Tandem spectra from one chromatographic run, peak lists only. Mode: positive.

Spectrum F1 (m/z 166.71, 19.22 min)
strong (>30%): 119.88 148.80 166.88
medium (5-30%): 120.77 148.14 165.18
weak (<5%): 87.73 106.63 137.71 149.75

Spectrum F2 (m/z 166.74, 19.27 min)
strong (>30%): 148.82 166.86
medium (5-30%): 119.78 120.91 138.83
weak (<5%): 83.71 106.77

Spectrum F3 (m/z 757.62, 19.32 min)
strong (>30%): 298.56 358.63 428.64 502.67
medium (5-30%): 297.80 357.72 372.48 386.06 440.04 757.33

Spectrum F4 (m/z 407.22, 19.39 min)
strong (>30%): 166.74 278.62 319.17 320.70 379.78 388.71 407.16
medium (5-30%): 148.90 348.84 389.59

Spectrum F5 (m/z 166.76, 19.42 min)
strong (>30%): 148.74 166.87
medium (5-30%): 83.66 119.91 120.86 138.71 162.93
weak (<5%): 110.74 124.71 165.01

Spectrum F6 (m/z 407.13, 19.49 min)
strong (>30%): 164.82 166.57 278.72 388.71 407.23
medium (5-30%): 128.59 319.70 333.95 374.09 389.74

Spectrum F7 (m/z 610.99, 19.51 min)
strong (>30%): 238.20 354.93 355.73 387.41 577.87
medium (5-30%): 284.56 373.38 386.58 609.45 610.97

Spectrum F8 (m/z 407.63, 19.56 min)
strong (>30%): 278.61 364.42 365.22 388.72
medium (5-30%): 166.76 180.94 241.91 252.71 260.53 389.98

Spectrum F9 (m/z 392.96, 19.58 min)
strong (>30%): 148.88 149.91 166.74 261.05 278.72 279.72
medium (5-30%): 167.68 260.03 261.84 280.65

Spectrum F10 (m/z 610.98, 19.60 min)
strong (>30%): 354.75 355.78
medium (5-30%): 281.68 285.79 298.66 299.55 313.63 373.48 386.20 387.30

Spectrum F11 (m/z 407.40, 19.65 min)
strong (>30%): 164.81 166.86 180.62 278.67 294.92 334.82 388.76
medium (5-30%): 197.99 277.81 290.71

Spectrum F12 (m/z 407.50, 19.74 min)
strong (>30%): 128.68 164.90 166.62 180.77 278.74 362.78 388.65 405.95
medium (5-30%): 268.66 375.82

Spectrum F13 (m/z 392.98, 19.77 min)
strong (>30%): 148.86 149.81 166.67 260.63 261.45 278.55 279.62
medium (5-30%): 168.66 262.36 280.67

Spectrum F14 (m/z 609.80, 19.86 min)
strong (>30%): 354.74 386.29
medium (5-30%): 238.59 284.51 298.51 312.24 315.72 372.11 414.82
weak (<5%): 453.18

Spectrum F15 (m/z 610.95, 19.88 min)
strong (>30%): 354.78 355.75 386.32
medium (5-30%): 284.75 298.63 299.56 370.71 387.50 577.77 592.41

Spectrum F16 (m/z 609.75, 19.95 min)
strong (>30%): 298.56 354.71 386.36 592.13
medium (5-30%): 237.12 238.32 269.03 284.42 316.57 609.97

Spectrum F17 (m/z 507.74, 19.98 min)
strong (>30%): 351.37 390.27 390.94 391.58 394.72 421.63
medium (5-30%): 426.89 463.85 478.32 489.24

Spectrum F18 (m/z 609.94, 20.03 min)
strong (>30%): 238.69 298.24 354.81
medium (5-30%): 284.68 312.83 316.32 372.36 385.44 386.43 609.68

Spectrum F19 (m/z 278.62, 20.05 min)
strong (>30%): 148.85 166.71 278.94
medium (5-30%): 180.62 214.65 219.83 246.58 259.74 260.88
weak (<5%): 210.68

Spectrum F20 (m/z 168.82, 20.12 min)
strong (>30%): 108.70 150.09 150.73 168.88
medium (5-30%): 83.77 122.82 140.55
weak (<5%): 85.90 148.07 149.16

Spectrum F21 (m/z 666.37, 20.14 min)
strong (>30%): 409.22 666.20
medium (5-30%): 325.82 429.82 553.80 587.94
weak (<5%): 441.28

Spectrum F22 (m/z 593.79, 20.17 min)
strong (>30%): 326.16 371.50 423.61 549.16 593.93
medium (5-30%): 465.46 516.53 578.88

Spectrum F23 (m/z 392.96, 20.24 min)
strong (>30%): 148.88 149.87 166.62 167.67 261.36 278.64 279.71
medium (5-30%): 150.99 260.28 280.66

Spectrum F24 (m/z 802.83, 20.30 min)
strong (>30%): 250.85 569.23 608.20 703.99 756.03 784.05 784.83
medium (5-30%): 417.48 645.61

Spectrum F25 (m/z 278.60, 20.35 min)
strong (>30%): 148.87 166.63 278.98
medium (5-30%): 118.81 165.89 176.81 179.43 221.91 232.72
weak (<5%): 106.74

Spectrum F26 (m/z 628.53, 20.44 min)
strong (>30%): 628.36
medium (5-30%): 229.78 236.74 299.86 383.28 388.41 414.77 497.99 578.45 594.97

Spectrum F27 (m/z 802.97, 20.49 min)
strong (>30%): 280.96 381.14 511.50 536.73 626.96 803.26
medium (5-30%): 638.28 645.51 656.90 758.86

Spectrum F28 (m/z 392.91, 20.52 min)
strong (>30%): 148.91 149.91 166.63 261.46 278.69 279.68
medium (5-30%): 150.88 167.74 260.45 280.68

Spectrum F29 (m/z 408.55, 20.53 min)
strong (>30%): 408.17
medium (5-30%): 128.62 137.74 166.53 238.59 365.42 375.46 390.75
weak (<5%): 226.60 352.09

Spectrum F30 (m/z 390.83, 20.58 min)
strong (>30%): 148.85 166.66 278.65
medium (5-30%): 180.59 260.36
weak (<5%): 162.93

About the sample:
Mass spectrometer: LCQ Advantage
Sample: treatment: taurolithocholic acid (TLCA); run type: medium control
Dataset: Biofilm inhibitor taurolithocholic acid alters colony morphology, specialized metabolism, and virulence of Pseudomonas aeruginosa
Keywords: Bile acids, biofilms, taurolithocholic acid
Accession: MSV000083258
